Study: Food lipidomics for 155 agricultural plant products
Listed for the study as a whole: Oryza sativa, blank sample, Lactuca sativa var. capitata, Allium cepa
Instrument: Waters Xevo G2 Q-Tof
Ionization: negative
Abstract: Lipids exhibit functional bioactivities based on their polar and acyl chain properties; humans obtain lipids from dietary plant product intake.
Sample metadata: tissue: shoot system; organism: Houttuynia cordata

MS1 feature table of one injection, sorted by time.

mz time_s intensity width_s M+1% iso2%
180.839 4 1.0e3 5 - -
221.843 8 9.5e2 4 - -
749.139 14 3.8e3 4 - -
158.978 14 1.4e3 9 - -
100.934 14 1.2e3 9 - -
864.196 14 1.0e3 5 - -
335.078 15 1.1e5 8 20 -
289.072 15 3.9e4 6 - -
173.046 15 3.4e4 7 - -
173.009 15 3.0e4 6 - -
142.998 15 2.4e4 6 - -
112.988 15 1.0e4 6 - -
577.134 15 9.8e3 9 - -
609.145 15 9.1e3 7 - -
177.019 15 5.6e3 6 8 -
155.035 15 4.6e3 6 - -
595.132 15 4.6e3 6 29 -
865.196 15 4.0e3 7 39 -
215.055 15 3.9e3 6 - -
287.056 15 2.9e3 6 - -
593.151 15 2.8e3 11 - -
133.028 15 2.7e3 7 - -
515.120 15 2.6e3 8 - -
815.173 15 2.3e3 8 - -
183.031 15 2.2e3 8 - -
245.083 15 1.8e3 6 - -
528.107 15 1.5e3 6 - -
909.172 15 9.9e2 7 - -
447.094 17 4.8e5 8 - -
353.088 17 1.4e5 9 19 5
463.089 17 9.5e4 8 - -
351.072 17 6.9e4 8 18 -
191.056 17 3.8e4 9 - -
337.092 17 3.0e4 8 - -
801.189 17 2.3e4 8 45 -
435.095 17 1.1e4 8 - -
911.191 17 8.5e3 8 - -
800.179 17 7.8e3 8 - -
319.047 17 6.1e3 8 - -
817.191 17 4.6e3 6 - -
369.084 17 4.2e3 8 - -
689.172 17 3.0e3 8 - -
163.040 17 2.5e3 10 - -
165.019 17 2.3e3 8 - -
359.073 17 1.6e3 10 - -
135.044 17 1.5e3 11 - -
143.036 17 1.0e3 6 - -
191.020 20 1.5e4 10 - -
206.082 20 1.0e4 6 13 -
698.174 20 5.9e3 6 - -
111.009 20 4.6e3 8 - -
115.003 20 2.2e3 6 - -
180.841 20 2.1e3 18 - -
161.083 20 1.9e3 6 - -
547.021 20 1.4e3 6 - -
133.014 22 3.3e3 7 - -
176.844 22 2.5e3 44 - -
238.087 25 1.2e3 10 - -
335.078 28 3.1e3 7 - -
238.093 28 9.9e2 8 - -
351.075 29 1.6e3 4 - -
313.072 30 2.1e3 7 - -
133.015 30 1.6e3 14 - -
351.072 32 1.3e3 4 - -
283.062 32 5.0e3 7 - -
236.072 33 1.1e3 5 - -
115.002 35 9.9e2 4 - -
191.055 38 1.4e3 6 - -
436.278 39 2.7e3 11 - -
326.197 41 1.0e3 7 - -
435.275 43 7.5e3 12 - -
434.264 45 1.5e3 13 - -
353.085 46 2.0e3 5 - -
433.258 47 5.8e3 12 - -
432.248 47 4.2e3 12 - -
477.285 48 2.4e3 11 - -
449.258 48 1.2e3 10 35 -
431.244 50 1.4e4 12 - -
419.278 51 1.4e3 8 - -
449.252 51 1.3e3 9 - -
225.149 51 3.2e3 11 - -
491.300 53 1.2e3 8 33 -
494.240 54 1.4e3 3 - -
353.087 57 1.3e3 6 - -
133.014 58 1.3e3 17 - -
335.073 59 1.1e3 2 - -
447.095 59 1.0e3 2 - -
415.248 61 3.3e3 9 - -
416.251 61 1.7e3 3 - -
447.092 63 1.1e3 5 - -
191.018 64 1.4e3 3 - -
219.845 65 1.0e3 8 - -
447.097 67 9.5e2 3 - -
219.844 71 1.0e3 3 - -
353.089 72 1.1e3 4 - -
447.090 73 1.1e3 4 - -
191.017 73 1.3e3 4 - -
191.020 73 1.8e3 21 - -
332.224 76 1.2e3 7 29 -
253.179 82 1.4e3 7 23 -
219.845 85 1.0e3 9 - -
353.087 86 1.1e3 3 - -
191.017 86 1.2e3 2 - -
133.015 87 1.1e3 2 - -
219.847 88 9.7e2 2 - -
180.839 89 1.1e3 16 - -
100.932 89 1.3e3 2 - -
191.018 90 1.2e3 1 - -
325.184 93 1.3e3 4 27 -
325.188 94 1.0e3 2 - -
219.844 94 1.5e3 5 - -
219.846 95 1.0e3 2 - -
195.813 100 9.6e2 3 - -
100.933 102 1.1e3 3 - -
191.020 105 1.4e3 20 - -
339.198 107 1.4e3 3 18 -
485.282 109 1.0e4 4 37 7
133.013 111 1.0e3 5 - -
191.020 112 1.4e3 4 - -
191.017 118 1.8e3 7 - -
197.807 119 9.8e2 9 - -
100.931 122 1.2e3 4 - -
191.017 123 1.9e3 5 - -
219.840 123 9.9e2 2 - -
100.932 126 9.6e2 14 - -
491.348 128 1.4e3 3 - -
600.340 130 1.3e3 5 23 -
610.372 131 1.8e4 5 26 8
550.351 131 2.2e3 4 - -
133.013 131 1.2e3 9 - -
178.841 135 2.6e3 12 - -
158.975 136 1.1e3 2 - -
611.371 137 1.0e3 2 - -
176.843 141 1.8e3 42 - -
277.215 143 1.0e3 2 - -
765.447 144 1.3e3 3 33 -
658.413 144 9.8e2 2 - -
782.452 145 1.1e3 4 49 -
349.275 146 2.6e4 4 27 4
645.414 146 1.3e3 5 - -
219.844 147 1.1e3 6 - -
197.811 148 1.0e3 4 - -
636.422 149 1.9e3 3 41 -
746.459 151 1.8e3 3 - -
158.976 151 1.4e3 9 - -
645.415 152 1.2e3 5 - -
652.418 152 1.1e3 4 - -
664.418 152 1.2e3 2 - -
180.838 153 9.7e2 3 - -
635.414 154 1.4e3 3 23 -
634.411 154 2.0e3 5 - -
363.290 158 1.5e4 3 33 4
784.474 158 1.8e3 4 56 -
191.020 161 1.9e3 23 - -
180.839 161 1.4e3 6 - -
997.581 164 1.4e3 3 - -
176.843 165 1.8e3 34 - -
760.480 167 4.8e3 4 - -
798.488 167 1.1e3 4 - -
377.305 168 7.2e5 4 26 4
377.520 168 7.6e3 3 - -
477.232 168 3.9e3 4 40 -
854.534 168 1.4e3 2 - -
522.226 168 1.1e3 3 - -
496.209 169 1.8e3 4 - -
109.040 169 1.0e3 6 - -
523.245 169 9.8e2 5 - -
540.147 170 1.2e3 5 - -
255.232 173 2.3e3 5 - -
191.017 174 1.3e3 5 - -
774.494 177 2.5e3 3 29 18
835.520 178 2.5e3 5 55 -
376.323 178 1.6e3 4 - -
825.495 178 1.1e3 5 54 43
391.321 179 1.1e5 4 28 4
191.019 181 1.5e3 12 - -
644.488 183 2.0e3 4 - -
545.370 184 1.9e3 6 - -
327.290 185 1.9e4 3 19 3
379.318 185 1.1e3 4 - -
197.809 186 1.0e3 11 - -
195.808 186 9.6e2 10 - -
437.325 188 1.5e3 4 24 -
734.476 188 1.4e3 4 - -
835.531 188 1.1e3 7 - -
568.178 188 1.4e3 2 16 -
566.180 188 1.1e3 3 - -
405.337 189 3.0e5 3 29 5
100.933 189 2.2e3 19 - -
505.265 189 1.2e3 3 48 -
180.840 189 1.0e3 18 - -
619.421 191 4.5e3 3 40 -
837.484 193 3.4e4 4 49 21
701.560 193 1.2e3 2 - -
587.384 193 1.2e3 4 - -
853.488 194 3.8e3 4 59 20
607.422 196 1.4e4 4 35 -
597.395 196 3.1e3 5 39 58
401.306 197 2.6e3 3 - -
158.976 197 1.2e3 28 - -
419.352 198 3.0e4 4 26 -
619.421 198 8.1e3 4 42 -
609.393 198 1.6e3 5 - -
736.489 199 6.7e3 6 35 9
672.520 199 1.8e3 3 40 -
736.494 200 4.8e3 5 49 13
178.841 200 2.4e3 35 - -
839.501 203 2.9e4 5 53 15
967.564 203 2.1e3 5 - -
621.438 204 5.9e4 6 43 13
611.408 204 8.8e3 7 - -
613.409 204 3.4e3 7 40 -
638.429 204 1.2e3 7 - -
635.457 205 1.0e3 6 - -
433.368 207 5.0e4 5 33 -
738.512 208 8.3e3 4 - -
395.357 208 1.9e3 15 - -
111.008 208 1.1e3 10 - -
353.306 209 1.1e4 8 32 -
395.353 209 3.7e3 12 30 -
465.361 209 1.0e3 8 - -
981.581 211 2.5e5 7 58 21
815.500 211 8.7e4 7 48 19
935.575 211 2.2e4 7 - -
998.573 211 8.6e3 7 - -
995.598 211 6.7e3 6 - -
971.554 211 3.3e3 7 - -
662.502 211 1.7e3 9 - -
974.545 211 1.4e3 9 - -
741.471 213 7.3e4 10 42 -
831.503 213 3.6e4 9 - -
841.400 213 3.2e3 6 - -
191.021 213 1.8e3 49 - -
445.333 215 6.5e3 5 35 -
822.530 217 2.7e4 8 46 -
957.586 217 3.1e3 9 - -
475.385 217 1.8e3 8 - -
521.421 217 1.3e3 6 - -
743.488 219 8.1e4 6 49 -
734.479 219 1.4e4 6 42 13
1488.984 219 7.0e3 6 - -
746.500 219 2.9e3 6 - -
843.411 219 2.4e3 6 50 -
367.321 220 1.6e3 9 - -
409.369 221 2.2e3 7 - -
833.520 223 3.7e4 4 - -
514.463 223 2.3e4 7 - -
984.599 223 1.0e4 7 - -
835.528 223 5.4e3 9 - -
937.591 223 1.5e3 4 - -
841.461 223 1.3e3 6 - -
349.275 224 3.6e3 9 25 -
819.524 226 8.0e5 6 49 16
836.516 226 1.4e4 9 42 -
774.524 226 7.5e3 6 62 -
858.541 226 4.8e3 6 - -
547.433 226 1.3e3 13 - -
690.543 226 1.1e3 6 - -
745.502 228 4.2e4 8 43 -
824.542 228 1.7e4 10 49 -
793.513 228 1.6e4 6 - -
1520.018 228 1.2e4 10 93 40
843.528 228 5.5e3 8 38 -
810.505 228 2.4e3 8 - -
1492.006 228 2.2e3 15 - -
847.522 230 2.8e3 6 - -
765.519 230 1.4e3 8 - -
225.149 230 1.2e3 12 - -
769.504 230 1.0e3 8 - -
959.592 232 1.2e5 8 - -
197.154 232 3.9e4 8 - -
169.123 232 2.7e4 8 - -
961.599 232 2.5e4 8 - -
719.485 232 2.0e4 6 45 -
505.426 232 1.9e4 12 - -
381.336 232 3.9e3 8 24 -
363.290 232 3.6e3 8 25 -
551.467 232 2.8e3 8 - -
974.613 232 2.1e3 14 - -
561.451 232 1.7e3 12 - -
985.608 234 1.1e4 6 58 -
176.845 234 1.2e3 30 - -
549.452 236 2.5e3 12 - -
1468.010 236 1.4e3 18 - -
771.516 236 1.2e3 8 - -
800.543 238 4.7e4 8 - -
721.501 238 3.7e4 6 44 -
821.541 238 3.1e4 6 49 16
503.410 238 8.6e3 12 - -
802.549 238 7.5e3 8 - -
1316.981 238 1.3e3 8 - -
335.296 240 4.1e4 6 - -
712.492 240 4.0e4 8 43 13
395.317 240 3.5e4 6 26 -
593.479 240 2.9e4 8 43 9
383.354 240 4.7e3 10 - -
1342.010 240 2.8e3 6 - -
377.306 242 1.8e5 10 28 5
747.518 242 7.2e4 8 42 -
826.559 242 2.9e4 10 49 -
738.508 242 2.6e4 8 50 14
542.495 242 1.1e4 10 - -
183.138 242 7.7e3 16 - -
519.443 242 7.5e3 8 - -
1496.044 242 3.2e3 6 75 -
656.477 242 1.2e3 8 - -
225.146 242 1.1e3 12 - -
975.608 242 1.0e3 16 - -
862.552 242 9.5e2 8 - -
575.469 244 5.8e4 8 44 -
513.431 244 2.5e3 8 - -
180.839 244 1.7e3 52 - -
790.516 248 1.0e3 6 - -
695.470 248 9.6e2 22 - -
447.347 248 9.5e2 14 - -
797.541 250 3.8e4 8 55 -
607.493 250 7.0e3 8 - -
726.508 250 1.6e3 6 - -
815.558 250 9.5e2 16 - -
197.154 252 6.7e5 8 14 1
533.458 252 2.4e5 8 40 -
335.295 252 1.1e5 8 25 -
714.508 252 5.7e4 10 50 -
802.561 252 2.6e4 10 55 14
987.626 252 1.5e4 6 54 24
596.455 252 5.9e3 8 - -
693.441 252 2.8e3 6 62 -
475.375 252 1.4e3 8 - -
761.536 252 9.6e2 8 - -
391.321 254 2.8e4 8 34 -
589.484 254 1.9e4 8 - -
823.559 254 1.7e4 8 54 -
551.468 254 9.8e3 10 38 -
169.122 254 3.7e3 14 - -
403.318 254 1.3e3 8 - -
828.576 256 2.4e4 14 47 13
740.525 256 1.4e4 10 51 17
749.536 258 1.4e4 8 - -
577.483 258 2.1e3 16 - -
751.535 258 1.6e3 10 - -
621.510 260 1.6e4 8 39 -
423.349 260 1.1e4 8 - -
684.508 260 8.1e3 6 - -
158.975 260 4.6e3 8 - -
819.544 260 1.0e3 20 - -
557.458 262 6.8e4 10 40 -
531.442 262 1.9e4 10 40 -
639.461 262 7.6e3 6 41 -
811.559 262 1.3e3 15 - -
405.337 265 6.2e4 8 29 2
547.474 265 4.6e4 8 38 -
603.500 265 3.7e4 6 46 12
211.170 265 3.0e4 8 - -
349.310 265 1.6e4 8 20 -
411.385 265 4.5e3 8 - -
353.307 265 2.7e3 14 - -
816.573 265 1.5e3 8 - -
767.540 265 1.3e3 12 - -
1510.016 267 1.0e4 6 130 -
565.481 267 1.9e3 6 - -
951.513 269 2.7e5 8 74 43
716.525 269 1.0e4 8 40 -
966.533 269 6.6e3 6 - -
968.510 269 5.9e3 12 - -
970.507 269 1.8e3 6 - -
942.488 269 1.5e3 6 - -
804.575 271 1.4e4 12 55 17
505.462 271 9.8e2 14 - -
527.448 273 2.1e4 8 - -
449.363 273 1.3e4 6 - -
573.454 273 4.4e3 18 - -
635.524 273 2.4e3 6 - -
671.478 273 1.6e3 19 - -
1471.007 273 1.6e3 8 - -
825.577 275 6.7e3 8 67 -
197.154 277 2.3e5 8 14 1
561.489 277 1.6e5 8 42 11
225.186 277 1.1e5 8 15 -
363.326 277 5.4e4 8 30 -
335.295 277 1.9e4 8 - -
571.474 277 1.7e4 6 43 -
617.516 277 1.1e4 6 36 -
742.542 277 9.7e3 10 46 13
509.458 277 9.1e3 6 - -
624.485 277 8.3e3 8 46 -
419.353 277 5.2e3 10 36 -
721.473 277 4.0e3 8 49 -
158.976 277 3.2e3 21 - -
830.592 279 1.2e4 15 56 -
579.500 279 6.0e3 10 54 -
503.409 279 5.9e3 6 32 -
557.459 281 4.2e3 14 - -
769.555 281 2.1e3 7 53 -
431.353 283 1.7e4 5 - -
991.655 283 1.1e3 5 - -
649.543 284 3.0e3 9 - -
667.495 284 2.3e3 7 38 -
423.346 284 1.9e3 9 - -
818.583 284 1.6e3 9 - -
541.459 285 3.7e3 17 - -
